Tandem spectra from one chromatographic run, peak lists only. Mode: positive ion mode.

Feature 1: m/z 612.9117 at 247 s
strong (>30%): 89.065 133.093 365.167
medium (5-30%): 177.121 313.169 321.175 325.170 343.184 366.171 490.257

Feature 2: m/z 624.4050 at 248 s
strong (>30%): 622.061
medium (5-30%): 89.065 133.093 144.085 177.121 540.034
weak (<5%): 166.099 476.019 478.014 558.044

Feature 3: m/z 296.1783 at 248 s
strong (>30%): 110.066 124.083 125.090 136.083 164.079 211.135 285.174
medium (5-30%): 212.140 225.152 283.160

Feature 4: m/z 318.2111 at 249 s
strong (>30%): 127.059 140.062 171.106 214.132
medium (5-30%): 91.061 117.077 129.078 131.094 157.112 197.105

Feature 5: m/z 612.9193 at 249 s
strong (>30%): 89.066 133.095 365.172
medium (5-30%): 155.109 177.125 202.099 321.179 325.175 366.174 490.260

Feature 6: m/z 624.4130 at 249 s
strong (>30%): 622.069
medium (5-30%): 133.095 540.041
weak (<5%): 89.066 177.124 393.995 456.017 476.025 478.019 558.052

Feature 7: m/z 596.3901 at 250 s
strong (>30%): 343.188 344.193 345.200 470.296
medium (5-30%): 346.204 469.285 471.298 593.366 594.370 596.390

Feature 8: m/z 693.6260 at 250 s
strong (>30%): 110.079 159.103 213.101
medium (5-30%): 86.101 130.074 132.089 160.104 185.105 302.133 399.192

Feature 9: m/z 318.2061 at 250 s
strong (>30%): 91.059 127.057 140.060 214.129
medium (5-30%): 117.076 129.076 131.092 157.109 171.104 197.102

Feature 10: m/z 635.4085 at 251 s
strong (>30%): 448.281 449.285 465.309
medium (5-30%): 127.057 133.092 197.101 214.129 361.209 466.311 467.314

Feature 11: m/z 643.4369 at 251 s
strong (>30%): 89.065 133.093 177.121
medium (5-30%): 87.049 102.072 124.086 144.084 155.108 166.098 221.149

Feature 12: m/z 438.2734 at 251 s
strong (>30%): 89.064 133.093 177.122
medium (5-30%): 80.059 102.072 124.087 134.096 144.085 178.123 207.102

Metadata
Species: Homo sapiens
Instrument: maXis
Preparation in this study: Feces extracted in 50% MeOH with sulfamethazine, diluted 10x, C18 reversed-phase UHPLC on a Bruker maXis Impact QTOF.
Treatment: with buffer
Clinical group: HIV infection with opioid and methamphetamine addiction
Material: feces
Extract: 50% methanol
Method: C18 RP-UHPLC, Bruker maXis Impact
Data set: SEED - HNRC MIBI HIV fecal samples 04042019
